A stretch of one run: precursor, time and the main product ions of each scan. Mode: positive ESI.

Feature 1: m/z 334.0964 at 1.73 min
149.0603 1.000
150.0638 0.216
105.0339 0.090
151.0647 0.074
281.0486 0.051
172.0615 0.042
213.8284 0.042
266.0582 0.031
329.0431 0.031
137.0967 0.030
305.0542 0.030
308.8863 0.030
151.1939 0.029
165.0915 0.029
194.0824 0.029
215.0210 0.029
216.8942 0.027
272.0746 0.026
189.0075 0.025
317.1351 0.025
187.0224 0.023
282.0279 0.023

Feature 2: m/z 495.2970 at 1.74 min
495.2965 1.000
84.0820 0.075
360.2402 0.066
155.1142 0.063
493.2935 0.059
207.0790 0.057
337.1101 0.057
239.1038 0.056
229.2043 0.047
410.0540 0.047
476.1396 0.044
292.9873 0.040
384.9837 0.040
464.2644 0.040
421.2124 0.039
265.0892 0.038
437.1894 0.038
214.1360 0.037
371.0628 0.037
145.0661 0.036
207.0583 0.036
244.0986 0.034

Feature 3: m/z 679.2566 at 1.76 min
365.1346 1.000
366.1360 0.344
337.1093 0.331
125.0242 0.099
562.6055 0.075
422.0548 0.073
141.9909 0.068
426.0012 0.066
360.8727 0.062
437.4148 0.062
365.0628 0.055
582.8920 0.055
331.9524 0.051
456.3342 0.051
512.5787 0.049
515.3454 0.049
163.0726 0.046
355.9387 0.046
426.0634 0.046
426.9048 0.046
676.0819 0.046
466.4625 0.044

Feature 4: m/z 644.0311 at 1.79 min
490.4993 1.000
149.0605 0.619
330.9001 0.555
526.2606 0.540
581.2804 0.540
197.0085 0.524
334.1667 0.476
545.6534 0.476
502.4913 0.460
531.3874 0.460
641.0164 0.460
161.0001 0.428
267.9451 0.397
272.9940 0.397
334.8549 0.397
561.9747 0.397
312.9335 0.381
315.1316 0.381
578.0107 0.381
602.0049 0.381
627.1224 0.381
341.9326 0.365

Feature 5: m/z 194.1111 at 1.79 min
135.0464 1.000
110.9715 0.255
170.9779 0.245
172.9601 0.245
177.0231 0.245
84.9590 0.235
154.0582 0.204
179.0028 0.204
131.9736 0.194
149.9394 0.173

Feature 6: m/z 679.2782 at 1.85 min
365.1341 1.000
337.1051 0.342
366.1421 0.332
338.1142 0.156
487.3559 0.089
310.0364 0.084
229.0360 0.082
168.0354 0.074
202.0988 0.074
520.4844 0.072
388.0108 0.067
361.1967 0.064
409.8534 0.064
566.6618 0.062
206.0286 0.059
397.1847 0.057
409.0613 0.057
532.7589 0.057
659.2602 0.057
203.0570 0.054
337.2085 0.054
308.0433 0.049

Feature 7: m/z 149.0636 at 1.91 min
105.0323 1.000
130.9954 0.085
99.0056 0.079
104.8674 0.070
77.0391 0.067
84.0413 0.067
132.0024 0.056

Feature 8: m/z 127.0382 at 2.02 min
127.0387 1.000
102.9736 0.144
120.9774 0.110
84.9602 0.091
125.0362 0.088
76.8884 0.067
110.0610 0.045

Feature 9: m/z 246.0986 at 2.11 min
227.0860 1.000
166.0717 0.117
150.0947 0.112
228.0873 0.087
226.9568 0.072
229.0808 0.069
177.0411 0.067
87.8820 0.062
187.1328 0.062
112.0854 0.053
123.0012 0.050
143.0347 0.050
172.0676 0.050
210.9609 0.050
209.0658 0.048
222.0010 0.046
211.1333 0.045
222.0384 0.045
130.0871 0.043
147.1148 0.043
188.9961 0.043
192.1369 0.043

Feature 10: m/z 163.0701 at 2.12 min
144.0432 1.000
105.0302 0.413
145.1926 0.413
137.0467 0.402
116.9884 0.315
141.0480 0.315
116.0470 0.293
122.0441 0.293
123.0821 0.283
140.9854 0.239
132.9662 0.174

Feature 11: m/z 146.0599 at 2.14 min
146.0583 1.000
128.0469 0.180
140.0325 0.084
118.0635 0.073
127.0397 0.057
122.0212 0.055
101.0214 0.052

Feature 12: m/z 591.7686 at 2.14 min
164.0578 1.000
136.0646 0.369
337.1085 0.299
251.1029 0.188
484.5264 0.175
466.9805 0.166
466.2310 0.162
393.0446 0.159
515.1533 0.131
474.7037 0.115
430.0790 0.099
417.0894 0.096
488.0630 0.096
517.1710 0.096
285.0908 0.092
351.1527 0.092
374.0354 0.092
493.7412 0.092
344.0669 0.089
457.1400 0.089
199.9754 0.083
311.1776 0.083

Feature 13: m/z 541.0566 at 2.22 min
271.0310 1.000
156.0111 0.437
272.0345 0.142
273.0285 0.059
157.0140 0.023
387.0197 0.014
363.0064 0.012
108.0444 0.011
271.1225 0.011
423.0569 0.011

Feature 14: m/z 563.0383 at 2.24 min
293.0137 1.000
295.0128 0.166
156.0108 0.126
405.0555 0.076
485.9919 0.066
291.2253 0.064
407.0480 0.062
492.9554 0.062
289.1150 0.060
482.4654 0.058
181.9772 0.056
525.0734 0.056
374.0593 0.054
271.0359 0.052
273.1176 0.052
281.0354 0.052
320.0971 0.052
381.0993 0.052
445.0431 0.052
219.0105 0.050
293.9733 0.050
337.1101 0.050

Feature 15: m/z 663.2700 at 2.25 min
343.1302 1.000
344.1361 0.292
622.0371 0.113
343.0734 0.104
353.0785 0.101
413.0895 0.097
411.9406 0.090
346.1374 0.085
341.9392 0.076
317.0585 0.073
395.0792 0.073
556.5927 0.073
239.0105 0.071
544.6495 0.071
223.0305 0.068
262.9958 0.068
371.0037 0.068
228.0536 0.066
346.8607 0.064
552.9519 0.064
555.3152 0.061
126.0521 0.059

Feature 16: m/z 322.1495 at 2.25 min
191.0839 1.000
303.1375 0.333
149.0748 0.132
114.0537 0.124
193.0810 0.091
304.1348 0.080
132.0452 0.076
192.0858 0.057
184.0987 0.049
120.0445 0.048
159.0563 0.044
181.0918 0.042
144.0661 0.040
174.0580 0.034
185.0939 0.034
175.0630 0.032
84.0805 0.029
260.1363 0.029
102.0389 0.028
258.1027 0.025
308.0766 0.025
289.1530 0.024

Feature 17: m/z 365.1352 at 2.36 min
365.1368 1.000
86.0970 0.103
183.1087 0.060
363.1508 0.059
105.0344 0.052
196.0932 0.051
265.1553 0.051
363.1831 0.047
201.1149 0.044
232.0158 0.044
124.0771 0.042
132.0807 0.042
291.0518 0.039
205.0215 0.038
219.9752 0.038
240.1572 0.038
300.9694 0.038
235.1089 0.036
310.1270 0.036
143.0867 0.034
255.0024 0.034
360.8277 0.034

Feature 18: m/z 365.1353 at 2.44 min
365.1341 1.000
314.0606 0.046
159.0111 0.039
363.1860 0.038
267.1732 0.037
362.9774 0.037
150.0224 0.036
117.9955 0.035
263.0799 0.033
249.0245 0.031
305.1499 0.031
232.0218 0.029
155.9831 0.028
243.0213 0.028
122.0620 0.027
308.0952 0.027
343.0490 0.027
228.0509 0.026
318.0840 0.026
320.1163 0.026
327.1598 0.026
221.0968 0.025

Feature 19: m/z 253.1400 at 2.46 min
253.1403 1.000
215.0729 0.095
218.0006 0.092
231.0446 0.092
84.9614 0.089
191.0352 0.089
245.1213 0.086
249.0640 0.086
231.0881 0.079
229.0350 0.076
220.0987 0.072
139.0158 0.069
131.0654 0.066
137.0015 0.066
177.0486 0.062
212.9881 0.059
195.1062 0.056
167.9114 0.053

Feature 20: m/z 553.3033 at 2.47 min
553.3019 1.000
136.0728 0.142
171.1475 0.132
351.9835 0.132
366.1310 0.124
337.1013 0.121
321.0089 0.106
287.0476 0.103
437.2123 0.098
159.9779 0.090
267.0396 0.084
549.2259 0.082
273.8727 0.079
293.0822 0.079
305.1259 0.079
386.8880 0.079
312.0112 0.077
368.1835 0.074
437.0483 0.074
454.2237 0.074
101.0741 0.071
225.0453 0.071

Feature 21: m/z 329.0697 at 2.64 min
149.0594 1.000
329.0721 0.323
247.0527 0.121
193.0192 0.108
207.0212 0.088
199.1006 0.085
211.0250 0.085
229.0327 0.081
182.0418 0.076
235.0219 0.076
101.0634 0.072
164.9986 0.072
259.0255 0.067
311.9055 0.067
161.0042 0.065
327.2122 0.065
167.0032 0.063
214.0564 0.061
285.1750 0.061
173.0407 0.058
201.1322 0.058
210.8884 0.058

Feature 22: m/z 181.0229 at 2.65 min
181.0248 1.000
154.1221 0.276
132.0445 0.127
136.0740 0.078
83.0468 0.076
123.0515 0.073
153.0602 0.073
109.0632 0.071
168.1141 0.064
164.0687 0.056
159.9713 0.054
118.9425 0.051
161.0141 0.051
99.0350 0.046
177.9792 0.044
140.0110 0.042

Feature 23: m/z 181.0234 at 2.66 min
181.0223 1.000
148.0382 0.084
164.0764 0.081
74.9302 0.077
147.0587 0.077
130.9988 0.065
84.0527 0.062
129.9776 0.062
154.1224 0.053
159.9703 0.050

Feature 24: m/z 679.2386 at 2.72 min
365.1349 1.000
337.1036 0.309
338.1119 0.132
366.1406 0.065
441.7256 0.059
321.0086 0.055
437.1867 0.055
240.0327 0.054
159.0493 0.052
478.1483 0.052
337.0410 0.050
599.1153 0.050
677.1997 0.050
338.7806 0.049
547.0832 0.047
271.0413 0.046
245.9210 0.044
212.1006 0.042
533.0882 0.042
207.1489 0.041
492.8609 0.041
630.8914 0.041

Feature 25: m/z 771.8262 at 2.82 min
164.0557 1.000
486.2460 0.360
611.2906 0.244
486.7409 0.174
251.0972 0.163
485.7434 0.116
717.8295 0.116
457.2332 0.109
136.0638 0.105
456.7374 0.096
487.2350 0.083
612.2998 0.083
337.1037 0.081
664.3309 0.081
455.0410 0.077
611.7933 0.071
480.9240 0.069
529.4720 0.069
448.2191 0.064
419.6768 0.062
614.5299 0.058
165.0606 0.056

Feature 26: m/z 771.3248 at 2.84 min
164.0560 1.000
136.0610 0.333
456.7254 0.282
718.2864 0.210
717.2820 0.161
486.2515 0.142
771.3361 0.135
486.7526 0.133
165.0542 0.128
611.2673 0.110
611.7911 0.110
612.3065 0.089
318.9986 0.086
660.3918 0.084
764.6448 0.084
334.1634 0.079
609.9579 0.079
613.7941 0.079
718.7899 0.079
485.5413 0.075
654.7871 0.075
717.8031 0.075

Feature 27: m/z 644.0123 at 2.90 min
644.0098 1.000
642.3518 0.145
329.1561 0.135
602.0371 0.125
480.0068 0.118
609.2868 0.115
258.9983 0.112
365.1244 0.109
312.0257 0.105
307.1157 0.102
559.6216 0.102
240.9550 0.095
320.0902 0.095
520.2349 0.095
577.0143 0.095
594.5775 0.095
149.0634 0.092
267.1254 0.092
316.1128 0.092
379.0378 0.092
173.1283 0.089
278.9276 0.089

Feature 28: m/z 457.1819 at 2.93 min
332.0971 1.000
164.0703 0.237
314.0871 0.229
333.1023 0.169
149.0583 0.133
320.0996 0.130
136.0725 0.127
317.1563 0.124
434.1939 0.124
204.0984 0.099
453.2401 0.099
396.2124 0.096
445.1435 0.096
140.0640 0.093
271.0882 0.093
191.9091 0.090
217.1022 0.090
398.1655 0.090
455.2352 0.085
84.0752 0.082
301.1426 0.082
365.6589 0.082

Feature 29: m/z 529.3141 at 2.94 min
529.3157 1.000
337.1003 0.181
86.0955 0.177
481.6680 0.160
201.1243 0.156
486.2577 0.142
426.3149 0.128
393.0428 0.125
263.1379 0.118
135.0805 0.111
179.0793 0.111
462.5453 0.108
434.2034 0.104
447.1064 0.101
140.0702 0.097
373.0959 0.097
434.0991 0.097
160.9845 0.094
360.0765 0.094
407.0650 0.094
509.1257 0.094
165.0512 0.090

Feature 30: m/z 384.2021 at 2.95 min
260.1274 1.000
384.2027 0.697
261.1272 0.177
187.1028 0.162
382.2701 0.156
172.0975 0.147
267.0862 0.147
382.1282 0.147
245.0695 0.129
263.0763 0.129
164.0739 0.114
167.0760 0.114
337.1794 0.114
183.0847 0.108
132.0794 0.102
304.1207 0.102
86.0949 0.096
182.0800 0.096
294.9074 0.090
331.2153 0.090
120.0755 0.084
159.0102 0.084

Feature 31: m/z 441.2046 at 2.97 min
441.2028 1.000
288.1308 0.297
137.0596 0.291
424.1686 0.191
245.1624 0.159
399.0798 0.150
370.0750 0.134
120.0801 0.128
310.9374 0.116
322.0977 0.103
100.1114 0.094
165.1045 0.094
221.0252 0.094
321.1974 0.094
248.8999 0.091
265.0832 0.088
85.0602 0.084
189.0546 0.084
257.0469 0.084
169.1040 0.081
249.0315 0.081
257.1258 0.081

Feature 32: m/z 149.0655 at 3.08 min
105.0348 1.000
91.0523 0.174
134.0332 0.157
105.1155 0.112

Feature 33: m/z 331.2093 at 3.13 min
331.2095 1.000
149.0591 0.764
329.1915 0.127
295.1020 0.049
150.0613 0.041
329.1589 0.037
279.1566 0.029
105.0329 0.028
149.0289 0.026
207.1216 0.025
230.0418 0.023
280.1198 0.023
197.1002 0.021
315.1261 0.020
233.0156 0.020
239.1857 0.019
310.7057 0.019
197.0267 0.019
167.0903 0.017
262.1508 0.017
317.8220 0.017
121.0892 0.016

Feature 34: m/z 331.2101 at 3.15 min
331.2092 1.000
149.0592 0.792
329.1974 0.109
105.0324 0.033
157.1054 0.033
139.1095 0.032
185.1096 0.031
295.0983 0.029
329.1468 0.025
244.0681 0.024
297.2722 0.023
157.0006 0.021
257.1314 0.020
185.9839 0.020
273.8847 0.020
261.1054 0.019
285.1053 0.019
289.1376 0.019
304.1651 0.018
179.1490 0.018
251.0036 0.017
275.1960 0.017

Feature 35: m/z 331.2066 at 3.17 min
331.2082 1.000
149.0600 0.860
329.1902 0.089
105.0333 0.063
207.0894 0.041
301.1657 0.039
150.0649 0.036
208.0145 0.036
261.1123 0.035
130.9810 0.034
297.1073 0.032
123.0826 0.028
249.1158 0.028
180.0100 0.026
318.0298 0.026
286.3194 0.025
294.2112 0.025
199.0944 0.024
281.0779 0.024
285.1153 0.024
156.0955 0.023
309.9241 0.023

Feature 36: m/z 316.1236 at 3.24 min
149.0591 1.000
133.0646 0.118
150.0618 0.109
105.0342 0.103
297.1092 0.095
145.0606 0.054
134.0667 0.042
148.0775 0.042
107.0486 0.033
123.0443 0.028
124.0784 0.025
166.0929 0.024
169.0807 0.023
279.1097 0.023
298.1255 0.020
299.1335 0.019
316.1261 0.019
280.1023 0.019
309.1579 0.017
123.1161 0.017
165.0548 0.016
263.0797 0.015

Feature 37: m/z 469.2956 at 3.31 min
344.1697 1.000
345.1785 0.305
285.1587 0.265
469.2923 0.210
451.2847 0.198
343.1632 0.196
164.0694 0.191
271.1452 0.165
166.0850 0.115
208.0689 0.112
213.1293 0.107
189.1275 0.098
166.1216 0.095
110.0690 0.093
270.1293 0.084
146.1040 0.081
346.1529 0.076
450.3298 0.076
332.1254 0.074
439.7884 0.074
383.4105 0.072
417.7242 0.072

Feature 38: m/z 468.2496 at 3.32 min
344.1736 1.000
468.2503 0.788
285.1602 0.308
345.1752 0.229
343.1637 0.215
211.1231 0.205
270.1367 0.134
272.1463 0.122
269.1336 0.117
338.2170 0.086
359.1045 0.086
225.9428 0.081
329.1727 0.081
173.1332 0.079
434.3196 0.079
198.1127 0.076
283.1499 0.076
316.1123 0.074
390.8766 0.074
263.1338 0.072
461.2529 0.069
201.1669 0.067

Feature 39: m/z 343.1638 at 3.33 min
343.1613 1.000
163.0767 0.335
164.0833 0.062
105.0342 0.056
315.1637 0.054
105.0213 0.031
341.2262 0.029
210.0893 0.024
179.0129 0.023
321.1470 0.023
240.0410 0.022
134.0172 0.021
285.0528 0.021
301.0933 0.021
130.0638 0.019
148.0735 0.019
247.1009 0.019
313.1542 0.019
316.1846 0.019
341.1145 0.019
199.1001 0.018
217.0759 0.018

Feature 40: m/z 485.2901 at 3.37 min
485.2884 1.000
349.1377 0.435
279.1199 0.379
467.2741 0.301
171.1162 0.248
145.0975 0.235
185.1357 0.216
229.1248 0.206
211.1506 0.190
156.0940 0.186
189.1261 0.183
121.0634 0.170
254.1936 0.167
133.0987 0.157
337.1044 0.157
449.2637 0.157
404.2525 0.154
302.1187 0.150
178.7961 0.147
387.2368 0.147
312.0836 0.144
403.2571 0.144

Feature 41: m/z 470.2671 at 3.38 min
470.2650 1.000
345.1816 0.694
468.2513 0.503
344.1733 0.417
285.1613 0.299
346.1841 0.261
271.1441 0.194
343.1664 0.147
214.1436 0.092
272.1451 0.087
147.0802 0.083
212.1350 0.080
166.0804 0.072
197.1122 0.072
344.1224 0.069
165.0784 0.067
349.0995 0.065
423.2207 0.065
468.3049 0.065
140.0710 0.062
156.0796 0.060
267.1552 0.060

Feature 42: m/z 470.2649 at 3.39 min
470.2646 1.000
345.1810 0.597
346.1874 0.308
344.1723 0.300
285.1596 0.190
468.2480 0.151
126.0917 0.131
213.1347 0.101
145.0882 0.094
256.1228 0.081
225.1305 0.078
125.0938 0.069
222.0360 0.065
227.1533 0.056
417.3091 0.054
197.1108 0.053
121.0994 0.051
243.1443 0.051
330.1606 0.050
337.1758 0.048
416.8341 0.048
358.3935 0.047

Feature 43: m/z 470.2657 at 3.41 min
470.2673 1.000
345.1819 0.503
344.1725 0.348
468.2576 0.197
211.1245 0.171
346.1810 0.164
285.1581 0.131
343.1650 0.131
126.0944 0.118
271.1472 0.118
257.1415 0.099
225.1497 0.076
389.2341 0.070
329.1446 0.061
166.0808 0.060
315.1058 0.060
327.1461 0.058
300.1226 0.055
436.2071 0.055
134.0997 0.049
113.0963 0.048
188.1501 0.048

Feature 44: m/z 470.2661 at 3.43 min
470.2664 1.000
345.1814 0.815
344.1754 0.765
285.1603 0.380
468.2448 0.299
211.1270 0.274
180.1005 0.262
413.3049 0.237
143.1107 0.137
286.1618 0.134
389.2346 0.129
284.1509 0.126
346.1788 0.117
225.1340 0.115
415.3224 0.115
317.1911 0.112
115.0734 0.101
263.1921 0.098
79.0516 0.095
251.1880 0.095
468.6935 0.095
107.0853 0.089

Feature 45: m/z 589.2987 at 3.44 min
343.1662 1.000
421.2376 0.705
406.2108 0.402
298.1690 0.317
297.1528 0.274
337.1085 0.250
450.1995 0.152
422.2484 0.143
164.0740 0.140
265.1010 0.134
255.1107 0.131
149.0045 0.125
271.1506 0.122
465.2255 0.122
299.1741 0.113
573.3087 0.113
272.1437 0.110
492.2074 0.110
505.0833 0.110
436.1072 0.107
587.3036 0.104
432.1662 0.101

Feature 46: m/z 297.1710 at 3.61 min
126.0902 1.000
297.1699 0.884
211.1242 0.616
285.1576 0.563
83.0853 0.440
225.1360 0.366
124.0743 0.358
210.1196 0.358
270.1308 0.261
221.1499 0.231
127.0917 0.228
286.1581 0.190
209.1144 0.183
125.0836 0.160
226.1419 0.146
263.7110 0.131
268.0358 0.131
273.0856 0.127
268.1557 0.119
180.1077 0.116
226.1227 0.116
237.1371 0.116

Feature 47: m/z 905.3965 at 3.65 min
905.3994 1.000
331.0578 0.121
597.2215 0.092
639.2354 0.081
568.7107 0.076
387.2345 0.064
444.0401 0.064
772.7116 0.060
889.3663 0.060
475.1879 0.059
408.8978 0.057
552.1744 0.057
507.2625 0.055
564.1255 0.055
656.3137 0.055
503.1294 0.054
770.3556 0.052
369.1672 0.050
337.0970 0.049
339.0942 0.049
522.0675 0.049
348.0033 0.047

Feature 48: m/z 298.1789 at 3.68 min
126.0894 1.000
124.0763 0.731
285.1608 0.591
298.1750 0.500
83.0844 0.490
213.1374 0.339
296.1649 0.248
166.0834 0.234
269.1324 0.231
127.0887 0.203
209.1157 0.164
210.1170 0.154
211.1224 0.154
175.1225 0.147
212.1290 0.147
281.8075 0.147
225.1361 0.143
271.1418 0.140
125.0825 0.136
115.8710 0.133
180.1013 0.133
183.1377 0.129

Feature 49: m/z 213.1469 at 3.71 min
213.1474 1.000
84.9589 0.161
162.0070 0.159
172.0475 0.079
190.0570 0.074
182.0932 0.059
171.0364 0.056
169.0849 0.046
196.1720 0.041

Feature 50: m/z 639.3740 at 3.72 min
468.2502 1.000
593.3325 0.700
591.3157 0.692
639.3690 0.687
637.3607 0.575
466.2353 0.497
469.2563 0.387
344.1722 0.286
592.3281 0.248
467.2342 0.229
343.1596 0.206
285.1600 0.176
637.2477 0.137
345.1790 0.127
594.3284 0.111
637.3142 0.109
299.1416 0.100
271.1398 0.098
338.1030 0.098
462.0930 0.088
227.1213 0.084
325.0744 0.084

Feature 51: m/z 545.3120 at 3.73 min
545.3146 1.000
421.2395 0.680
271.1459 0.362
420.2299 0.306
297.1576 0.281
298.1680 0.249
543.2980 0.224
299.1766 0.222
272.1522 0.201
422.2394 0.169
543.3309 0.123
406.2146 0.105
419.2107 0.103
227.1151 0.094
423.2568 0.077
283.1451 0.073
511.2213 0.069
383.1990 0.067
409.1502 0.065
256.0802 0.063
475.6645 0.061
213.1362 0.059

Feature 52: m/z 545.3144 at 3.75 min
545.3114 1.000
421.2351 0.910
298.1649 0.677
297.1573 0.660
422.2500 0.396
406.2122 0.302
420.2285 0.238
337.1051 0.221
423.2380 0.178
543.3052 0.176
272.1520 0.161
299.1730 0.156
296.1444 0.122
271.1519 0.116
282.1342 0.113
249.1107 0.111
208.0972 0.107
224.1337 0.105
366.1461 0.105
543.2512 0.103
225.1374 0.096
395.1519 0.090

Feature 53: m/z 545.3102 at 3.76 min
545.3113 1.000
421.2366 0.568
298.1657 0.518
297.1606 0.455
271.1464 0.300
406.2191 0.294
272.1504 0.275
543.2908 0.265
420.2325 0.237
423.2473 0.221
422.2433 0.199
227.1189 0.173
299.1702 0.142
224.1314 0.116
543.3458 0.111
225.1437 0.093
213.1329 0.090
419.2128 0.088
299.1230 0.082
180.1034 0.078
295.9788 0.075
305.2306 0.075

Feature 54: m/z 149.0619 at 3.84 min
149.0592 1.000
105.0332 0.203
121.0623 0.059
96.0501 0.043
133.0326 0.035
126.0099 0.034

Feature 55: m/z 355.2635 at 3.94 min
213.1618 1.000
311.2217 0.742
135.1177 0.677
154.9337 0.597
247.1737 0.597
261.1890 0.597
101.0570 0.581
194.0703 0.564
164.9824 0.548
322.1761 0.532
321.1183 0.516
133.1007 0.500
140.0013 0.500
178.1123 0.500
119.0852 0.484
238.1543 0.484
295.1491 0.484
322.1267 0.484
353.6631 0.484
320.0068 0.468
179.1438 0.452
334.0741 0.452

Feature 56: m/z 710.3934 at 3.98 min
710.3881 1.000
708.3824 0.703
585.3068 0.418
460.2213 0.389
511.2801 0.252
458.2086 0.240
327.1707 0.218
398.1904 0.213
337.1021 0.166
459.2094 0.163
328.1789 0.151
326.1511 0.136
248.1273 0.134
249.1386 0.134
291.1756 0.131
234.1215 0.124
399.1810 0.121
386.1795 0.111
612.2366 0.111
564.2898 0.106
587.3157 0.102
110.0729 0.099

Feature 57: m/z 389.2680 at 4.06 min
389.2643 1.000
353.2524 0.577
371.2540 0.493
245.1569 0.299
354.2454 0.257
355.2672 0.217
373.2705 0.159
237.1654 0.136
317.2265 0.134
372.2586 0.132
133.0925 0.123
297.0699 0.121
351.0852 0.121
147.1160 0.115
253.1929 0.115
335.2443 0.106
356.2660 0.091
166.0898 0.079
169.0986 0.079
257.1416 0.079
229.1639 0.078
232.0301 0.078

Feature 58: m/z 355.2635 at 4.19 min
355.2683 1.000
145.1039 0.192
210.1588 0.141
322.1739 0.122
86.0917 0.120
296.1218 0.117
337.2569 0.115
207.1512 0.106
162.1309 0.103
269.9803 0.096
333.1453 0.094
173.1337 0.084
167.1463 0.082
247.0575 0.082
204.0588 0.079
245.0712 0.077
271.0966 0.077
319.6702 0.074
166.0923 0.070
279.0166 0.070
307.1009 0.070
310.9669 0.070

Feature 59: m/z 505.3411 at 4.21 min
451.3259 1.000
95.0865 0.982
83.0514 0.807
329.1741 0.754
458.2228 0.702
197.1133 0.649
175.1499 0.631
175.0732 0.614
340.9228 0.614
185.0986 0.596
185.1398 0.596
344.1687 0.596
348.2367 0.596
190.1205 0.562
324.1839 0.562
133.1002 0.544
231.1217 0.544
467.2882 0.544
189.1627 0.526
337.0995 0.526
448.5182 0.526
247.1764 0.509

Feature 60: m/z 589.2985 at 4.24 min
343.1668 1.000
344.1724 0.687
466.2318 0.461
464.2160 0.226
299.1378 0.219
589.3062 0.202
468.2513 0.143
465.2188 0.130
467.2422 0.100
348.2069 0.099
285.1562 0.086
334.1920 0.086
345.1832 0.080
164.0683 0.079
346.1931 0.077
211.1261 0.074
333.1827 0.071
469.2531 0.060
406.2077 0.052
407.2075 0.044
239.1180 0.043
360.2093 0.043

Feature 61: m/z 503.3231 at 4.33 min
503.3249 1.000
501.2996 0.139
500.3182 0.131
127.0573 0.126
364.1075 0.117
389.1930 0.104
346.1491 0.101
339.1280 0.098
196.0480 0.096
179.8054 0.093
287.1879 0.093
385.2914 0.093
442.1349 0.093
474.1995 0.093
348.2063 0.087
189.0897 0.085
392.3148 0.085
421.1688 0.085
147.1158 0.082
303.1647 0.082
422.1452 0.082
438.9066 0.082

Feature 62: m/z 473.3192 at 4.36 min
473.3239 1.000
307.1380 0.113
456.1668 0.110
319.1071 0.107
248.9757 0.101
423.1199 0.093
165.0923 0.090
181.0822 0.087
210.0921 0.087
450.9671 0.087
209.1327 0.085
257.1895 0.082
129.1326 0.079
214.9829 0.079
412.4807 0.079
431.0098 0.079
435.2550 0.079
456.2274 0.079
471.3425 0.076
166.0900 0.073
180.0988 0.073
295.2424 0.073

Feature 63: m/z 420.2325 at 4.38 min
295.1438 1.000
296.1468 0.313
166.0888 0.310
180.1054 0.203
130.0595 0.139
401.3059 0.136
219.1408 0.125
235.1222 0.116
291.1717 0.113
303.1681 0.113
301.1178 0.110
420.2298 0.107
100.1161 0.099
221.1098 0.090
138.0907 0.084
297.1695 0.084
312.0490 0.084
343.1728 0.084
414.9887 0.084
149.0952 0.081
170.1074 0.081
205.1212 0.081

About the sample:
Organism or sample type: Homo sapiens
Acquired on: impact
Study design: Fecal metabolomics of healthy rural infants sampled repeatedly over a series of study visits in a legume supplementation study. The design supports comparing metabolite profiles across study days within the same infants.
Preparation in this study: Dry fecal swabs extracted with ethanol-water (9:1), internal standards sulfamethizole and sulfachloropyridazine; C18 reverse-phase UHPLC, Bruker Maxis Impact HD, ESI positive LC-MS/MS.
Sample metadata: clinical group: healthy; time: day 24; extract: ethanol-water (9:1); method: C18 reverse phase, ESI positive, Maxis Impact HD; material: feces
Data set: Malawi Legume Study
MassIVE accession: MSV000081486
